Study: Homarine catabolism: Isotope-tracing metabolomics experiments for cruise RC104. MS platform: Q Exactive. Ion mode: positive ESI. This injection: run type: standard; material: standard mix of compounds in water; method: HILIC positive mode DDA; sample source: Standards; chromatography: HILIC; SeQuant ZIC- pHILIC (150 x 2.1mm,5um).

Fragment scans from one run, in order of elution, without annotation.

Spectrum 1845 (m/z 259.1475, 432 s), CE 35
MZ=51.0763 ab=23
MZ=64.0359 ab=31
MZ=149.9043 ab=26
MZ=151.1784 ab=32
MZ=161.0956 ab=36
MZ=217.1586 ab=100
MZ=222.0098 ab=90
MZ=257.0304 ab=28

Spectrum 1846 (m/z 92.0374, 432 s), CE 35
MZ=50.5549 ab=10
MZ=52.0190 ab=100
MZ=64.1988 ab=10
MZ=65.0267 ab=32
MZ=68.6355 ab=9
MZ=69.3967 ab=10
MZ=72.3464 ab=10
MZ=72.3911 ab=10
MZ=72.4806 ab=9
MZ=78.7182 ab=8
MZ=80.2251 ab=11
MZ=92.0373 ab=15

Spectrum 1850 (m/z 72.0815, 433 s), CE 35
MZ=55.0551 ab=22
MZ=57.0581 ab=7
MZ=72.0815 ab=100

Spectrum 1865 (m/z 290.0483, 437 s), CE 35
MZ=88.0763 ab=4
MZ=147.0030 ab=9
MZ=183.0118 ab=9
MZ=242.2478 ab=13
MZ=249.0218 ab=33
MZ=267.0327 ab=100
MZ=272.0057 ab=7
MZ=290.0477 ab=26

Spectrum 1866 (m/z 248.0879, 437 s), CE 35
MZ=73.8822 ab=26
MZ=88.9950 ab=28
MZ=106.0322 ab=23
MZ=133.1012 ab=30
MZ=143.0191 ab=28
MZ=147.1168 ab=44
MZ=158.0665 ab=37
MZ=161.0301 ab=53
MZ=162.9766 ab=52
MZ=176.0415 ab=25
MZ=184.0456 ab=100
MZ=189.1640 ab=45
MZ=192.1371 ab=23
MZ=202.0562 ab=52
MZ=207.0488 ab=25
MZ=220.0209 ab=99
MZ=226.9662 ab=36
MZ=227.7493 ab=26
MZ=243.0372 ab=55

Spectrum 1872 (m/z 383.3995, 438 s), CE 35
MZ=53.0286 ab=17
MZ=95.0567 ab=20
MZ=185.0105 ab=21
MZ=193.1334 ab=100
MZ=232.9641 ab=23
MZ=267.7564 ab=19
MZ=298.9741 ab=36
MZ=365.2065 ab=26
MZ=379.0280 ab=19

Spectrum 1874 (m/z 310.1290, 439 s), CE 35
MZ=104.1074 ab=27
MZ=127.0728 ab=51
MZ=184.0639 ab=100
MZ=310.1290 ab=4

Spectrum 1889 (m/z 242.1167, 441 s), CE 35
MZ=59.0612 ab=93
MZ=104.1074 ab=40
MZ=184.0639 ab=100
MZ=242.1169 ab=26

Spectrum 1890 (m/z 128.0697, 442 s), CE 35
MZ=60.0564 ab=1
MZ=61.0598 ab=1
MZ=69.0284 ab=1
MZ=85.0515 ab=14
MZ=86.0486 ab=11
MZ=86.0548 ab=16
MZ=111.0500 ab=1
MZ=128.0701 ab=100

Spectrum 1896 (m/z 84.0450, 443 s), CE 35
MZ=56.0503 ab=30
MZ=84.0450 ab=100

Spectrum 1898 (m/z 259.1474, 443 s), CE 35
MZ=57.0707 ab=37
MZ=62.0255 ab=45
MZ=69.9455 ab=37
MZ=70.0231 ab=39
MZ=181.9750 ab=36
MZ=189.1641 ab=39
MZ=203.1807 ab=50
MZ=217.1589 ab=100
MZ=221.9924 ab=79
MZ=222.0032 ab=40
MZ=231.1750 ab=52
MZ=233.2057 ab=36

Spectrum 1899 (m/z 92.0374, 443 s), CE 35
MZ=52.0190 ab=100
MZ=65.0268 ab=21
MZ=66.0220 ab=9
MZ=75.8781 ab=10
MZ=87.0424 ab=10
MZ=92.0376 ab=19

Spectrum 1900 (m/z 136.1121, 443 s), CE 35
MZ=121.0888 ab=2
MZ=136.1121 ab=100

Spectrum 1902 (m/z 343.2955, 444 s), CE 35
MZ=240.2322 ab=100

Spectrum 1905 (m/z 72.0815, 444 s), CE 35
MZ=55.0550 ab=23
MZ=56.0503 ab=1
MZ=57.0581 ab=8
MZ=72.0815 ab=100

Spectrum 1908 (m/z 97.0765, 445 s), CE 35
MZ=70.0658 ab=8
MZ=79.0552 ab=1
MZ=97.0765 ab=100

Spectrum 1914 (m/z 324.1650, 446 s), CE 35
MZ=158.9965 ab=58
MZ=168.2132 ab=18
MZ=177.0071 ab=100
MZ=206.0457 ab=30
MZ=244.0853 ab=58
MZ=258.0311 ab=24
MZ=282.9973 ab=46
MZ=300.9881 ab=12
MZ=301.0078 ab=77
MZ=321.7818 ab=18

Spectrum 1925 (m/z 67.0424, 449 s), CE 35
MZ=50.2156 ab=93
MZ=59.4392 ab=100
MZ=62.1051 ab=89

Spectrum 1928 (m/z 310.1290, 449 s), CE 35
MZ=104.1074 ab=27
MZ=127.0729 ab=51
MZ=184.0639 ab=100
MZ=310.1293 ab=4

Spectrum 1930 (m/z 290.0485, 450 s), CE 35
MZ=147.0031 ab=7
MZ=183.0115 ab=7
MZ=242.2481 ab=8
MZ=249.0220 ab=30
MZ=267.0326 ab=100
MZ=272.0053 ab=8
MZ=290.0478 ab=30

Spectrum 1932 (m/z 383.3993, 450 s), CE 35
MZ=72.8933 ab=27
MZ=74.9153 ab=24
MZ=75.9681 ab=25
MZ=193.1339 ab=100
MZ=206.0461 ab=29
MZ=226.9721 ab=30
MZ=227.9893 ab=29
MZ=249.9525 ab=25
MZ=298.9753 ab=71
MZ=316.9844 ab=38
MZ=364.9179 ab=33

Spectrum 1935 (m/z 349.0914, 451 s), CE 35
MZ=54.9434 ab=5
MZ=115.8608 ab=6
MZ=119.9618 ab=6
MZ=147.0029 ab=7
MZ=161.0296 ab=14
MZ=187.0458 ab=27
MZ=202.0928 ab=7
MZ=205.0561 ab=18
MZ=206.0459 ab=32
MZ=220.2106 ab=23
MZ=228.1082 ab=66
MZ=246.1187 ab=96
MZ=253.0332 ab=6
MZ=283.0115 ab=6
MZ=285.0310 ab=9
MZ=287.7301 ab=6
MZ=302.1407 ab=8
MZ=303.0409 ab=18
MZ=308.0652 ab=17
MZ=326.0756 ab=100
MZ=349.0916 ab=14

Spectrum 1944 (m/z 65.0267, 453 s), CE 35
MZ=50.6387 ab=61
MZ=52.5780 ab=61
MZ=56.6543 ab=60
MZ=57.5629 ab=69
MZ=59.6483 ab=67
MZ=65.0267 ab=100

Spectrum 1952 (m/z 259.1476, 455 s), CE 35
MZ=57.0707 ab=37
MZ=70.0326 ab=36
MZ=73.0600 ab=35
MZ=76.0950 ab=40
MZ=104.8961 ab=32
MZ=129.1513 ab=32
MZ=171.1166 ab=39
MZ=173.1326 ab=55
MZ=187.9915 ab=31
MZ=198.1416 ab=34
MZ=206.0480 ab=41
MZ=217.1589 ab=84
MZ=220.8757 ab=49
MZ=220.8871 ab=100
MZ=231.1749 ab=58

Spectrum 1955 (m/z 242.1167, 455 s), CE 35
MZ=59.0612 ab=93
MZ=104.1074 ab=36
MZ=180.1750 ab=5
MZ=184.0639 ab=100
MZ=218.1089 ab=7
MZ=226.1804 ab=5
MZ=242.1169 ab=27

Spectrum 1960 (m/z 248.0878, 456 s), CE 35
MZ=50.9099 ab=10
MZ=81.0267 ab=10
MZ=85.0290 ab=14
MZ=104.1195 ab=11
MZ=161.0300 ab=27
MZ=162.9768 ab=26
MZ=170.9930 ab=12
MZ=184.0456 ab=59
MZ=189.1642 ab=14
MZ=202.0567 ab=28
MZ=206.2484 ab=12
MZ=219.0219 ab=19
MZ=220.0210 ab=100
MZ=243.0372 ab=62

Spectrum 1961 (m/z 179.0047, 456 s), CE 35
MZ=81.0341 ab=6
MZ=104.9683 ab=6
MZ=116.9722 ab=4
MZ=119.9918 ab=100
MZ=120.9952 ab=18
MZ=121.9984 ab=10
MZ=134.9991 ab=32
MZ=136.9942 ab=8
MZ=138.9985 ab=8
MZ=140.9908 ab=13
MZ=153.0096 ab=35
MZ=158.0152 ab=14
MZ=160.9940 ab=10
MZ=162.9993 ab=7
MZ=176.0257 ab=23

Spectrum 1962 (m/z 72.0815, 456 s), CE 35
MZ=55.0551 ab=25
MZ=57.0581 ab=8
MZ=72.0815 ab=100

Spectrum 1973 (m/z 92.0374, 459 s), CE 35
MZ=52.0190 ab=100
MZ=54.9877 ab=6
MZ=64.0786 ab=10
MZ=65.0268 ab=21
MZ=92.0376 ab=19

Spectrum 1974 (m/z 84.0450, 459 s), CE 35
MZ=56.0503 ab=30
MZ=84.0450 ab=100
